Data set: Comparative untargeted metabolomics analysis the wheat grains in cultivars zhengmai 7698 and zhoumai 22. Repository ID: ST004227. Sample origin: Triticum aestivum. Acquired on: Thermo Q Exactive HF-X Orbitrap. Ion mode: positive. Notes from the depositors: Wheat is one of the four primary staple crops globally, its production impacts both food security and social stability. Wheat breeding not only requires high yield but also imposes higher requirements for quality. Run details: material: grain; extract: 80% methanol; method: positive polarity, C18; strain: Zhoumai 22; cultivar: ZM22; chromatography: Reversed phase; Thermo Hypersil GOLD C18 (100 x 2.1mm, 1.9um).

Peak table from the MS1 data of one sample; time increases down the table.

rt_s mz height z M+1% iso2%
7 127.039 6.2e6 - - -
12 127.039 5.8e6 - - -
13 113.024 4.0e6 - - -
31 280.927 1.9e7 - - -
31 248.901 1.9e7 - - -
31 123.044 1.7e7 1 9 -
31 182.995 1.3e7 - - -
31 197.011 1.0e7 - - -
31 199.011 9.4e6 - - -
31 113.024 8.8e6 - - -
31 260.921 7.9e6 - - -
31 336.931 7.8e6 - - -
31 261.919 7.3e6 - - -
31 191.118 7.1e6 - - -
31 132.952 6.8e6 - - -
31 322.952 5.4e6 - - -
31 201.007 5.4e6 - - -
31 165.021 4.9e6 - - -
31 179.037 4.7e6 - - -
31 293.934 4.6e6 - - -
31 207.113 4.5e6 - - -
31 221.487 4.3e6 - - -
31 322.916 3.8e6 - - -
31 265.940 4.2e6 - - -
32 133.035 2.7e7 1 13 18
32 175.028 2.0e7 1 6 -
32 246.944 2.0e7 - - -
32 143.002 1.6e7 1 5 -
32 167.023 1.6e7 - - -
32 102.971 1.4e7 - - -
32 177.044 1.3e7 - - -
32 181.039 1.3e7 - - -
32 185.042 8.5e6 - - -
32 153.005 8.2e6 - - -
32 145.017 7.9e6 - - -
32 163.028 6.7e6 - - -
32 214.918 6.7e6 - - -
32 261.160 6.3e6 1 17 -
32 139.055 6.2e6 - - -
32 247.013 5.6e6 - - -
32 136.004 5.5e6 - - -
32 161.012 4.9e6 - - -
32 131.002 4.5e6 - - -
32 264.955 4.2e6 - - -
32 125.039 1.7e7 - - -
32 248.938 1.3e7 - - -
32 127.035 7.6e6 - - -
32 278.971 6.8e6 - - -
32 216.911 5.7e6 - - -
32 177.007 5.0e6 - - -
32 234.922 4.8e6 - - -
33 221.129 2.6e7 1 13 -
33 304.261 2.5e7 1 19 -
33 758.570 6.0e6 - - -
33 310.311 5.6e6 - - -
33 256.264 4.8e6 - - -
33 302.246 4.7e6 - - -
33 143.034 2.4e7 - - -
34 196.003 2.2e7 - - -
34 173.029 1.4e7 - - -
34 127.039 2.6e7 - - -
34 153.055 1.1e7 1 9 -
35 205.134 1.7e7 1 14 -
36 124.040 5.0e6 - - -
36 129.055 5.9e6 1 8 -
37 117.055 4.6e6 - - -
37 161.982 3.7e6 - - -
37 159.013 8.6e6 - - -
38 145.050 7.5e6 - - -
40 181.987 1.3e7 1 3 -
41 123.044 1.4e7 - - -
41 115.039 4.6e6 - - -
42 125.024 4.0e6 - - -
44 149.961 2.2e7 - - -
44 139.039 6.8e6 1 9 -
47 155.070 8.6e6 1 9 -
47 139.039 6.6e6 - - -
53 129.055 4.7e6 - - -
54 149.961 2.7e7 - - -
55 118.087 1.2e7 - - -
55 136.953 8.5e6 - - -
55 140.068 5.3e6 - - -
55 140.047 5.0e6 - - -
58 189.993 1.6e7 1 6 -
58 169.050 4.8e6 - - -
59 199.060 1.3e7 - - -
59 167.972 1.1e7 - - -
59 118.943 8.6e6 - - -
59 144.998 5.4e6 - - -
60 176.985 5.8e6 - - -
61 143.034 7.1e6 - - -
62 139.039 5.8e6 - - -
63 127.039 2.0e7 - - -
63 118.087 1.0e7 - - -
63 135.945 5.5e6 - - -
64 177.956 7.5e6 - - -
64 175.977 6.3e6 - - -
64 227.939 5.3e6 - - -
65 101.009 2.7e7 - - -
67 178.985 5.4e6 - - -
67 153.967 2.5e7 - - -
67 135.957 1.7e7 - - -
67 152.969 1.7e7 - - -
67 139.951 1.5e7 - - -
67 117.040 1.3e7 1 14 18
67 167.983 1.2e7 - - -
67 102.010 1.1e7 - - -
67 138.954 9.8e6 - - -
67 267.948 8.5e6 - - -
67 179.983 8.4e6 - - -
67 187.082 7.6e6 1 10 16
67 185.066 7.4e6 - - -
67 154.965 7.2e6 - - -
67 128.025 5.8e6 - - -
67 177.025 5.7e6 1 13 22
67 234.924 4.6e6 - - -
67 193.999 4.4e6 - - -
67 161.972 4.1e6 - - -
68 146.035 2.7e7 1 11 6
68 161.066 2.7e7 1 4 15
68 137.030 2.4e7 1 13 19
68 151.009 2.3e7 1 13 18
68 163.045 1.9e7 1 13 17
68 200.973 1.9e7 - - -
68 165.025 1.5e7 1 12 15
68 134.035 1.4e7 1 13 -
68 253.932 1.4e7 1 16 15
68 114.988 1.1e7 1 14 -
68 151.045 1.1e7 1 15 18
68 247.015 1.1e7 1 25 25
68 107.001 1.0e7 - - -
68 263.942 9.9e6 1 17 16
68 160.051 9.4e6 1 14 -
68 235.947 8.8e6 1 14 15
68 121.941 8.7e6 - - -
68 165.061 8.7e6 1 13 16
68 161.030 8.5e6 1 12 -
68 133.999 8.4e6 1 14 11
68 123.014 8.1e6 1 17 24
68 129.040 7.8e6 1 13 14
68 214.989 7.2e6 1 24 26
68 106.004 7.1e6 - - -
68 177.061 7.0e6 - - -
68 235.921 6.9e6 - - -
68 131.055 6.5e6 1 13 17
68 286.959 6.4e6 - - -
68 148.051 6.4e6 1 14 -
68 190.989 5.8e6 1 20 48
68 202.971 5.6e6 - - -
68 231.035 5.6e6 1 12 14
68 249.926 5.3e6 1 12 21
68 259.015 4.8e6 1 31 28
68 201.974 4.7e6 - - -
68 120.943 4.3e6 - - -
68 249.937 4.3e6 - - -
68 140.949 4.0e6 - - -
68 234.961 6.7e6 - - -
68 261.031 6.1e6 1 28 29
68 221.931 5.2e6 1 13 18
68 161.012 4.8e6 - - -
68 175.045 4.3e6 - - -
68 148.015 4.3e6 - - -
68 191.040 4.0e6 - - -
68 189.025 3.8e6 - - -
69 216.951 1.1e7 1 13 10
69 204.929 3.9e6 1 22 -
70 116.986 1.5e7 - - -
70 102.971 1.3e7 - - -
70 120.981 1.0e7 - - -
70 143.002 6.0e6 - - -
70 148.976 5.0e6 - - -
70 161.129 1.5e7 1 8 -
70 126.092 7.7e6 - - -
71 133.097 4.6e6 - - -
71 131.129 1.3e7 - - -
71 309.166 4.3e6 - - -
72 156.042 4.4e6 - - -
72 236.905 1.4e7 1 14 28
73 223.025 1.4e7 - - -
73 336.844 1.2e7 - - -
73 488.789 1.1e7 1 20 53
73 404.828 9.1e6 - - -
73 572.751 6.0e6 1 20 48
73 390.947 5.3e6 - - -
73 237.040 4.8e6 - - -
73 406.825 4.1e6 - - -
73 504.767 3.8e6 - - -
73 442.796 2.8e7 1 6 31
73 358.835 1.3e7 - - -
73 610.719 1.3e7 1 10 53
73 694.680 8.5e6 - - -
73 510.783 5.5e6 - - -
73 862.602 5.0e6 1 37 95
73 780.640 4.2e6 - - -
73 955.550 4.1e6 - - -
73 946.564 3.8e6 1 50 91
73 546.728 2.1e7 1 8 16
73 710.654 2.0e7 1 21 60
73 231.989 1.9e7 1 6 17
73 294.843 1.4e7 - - -
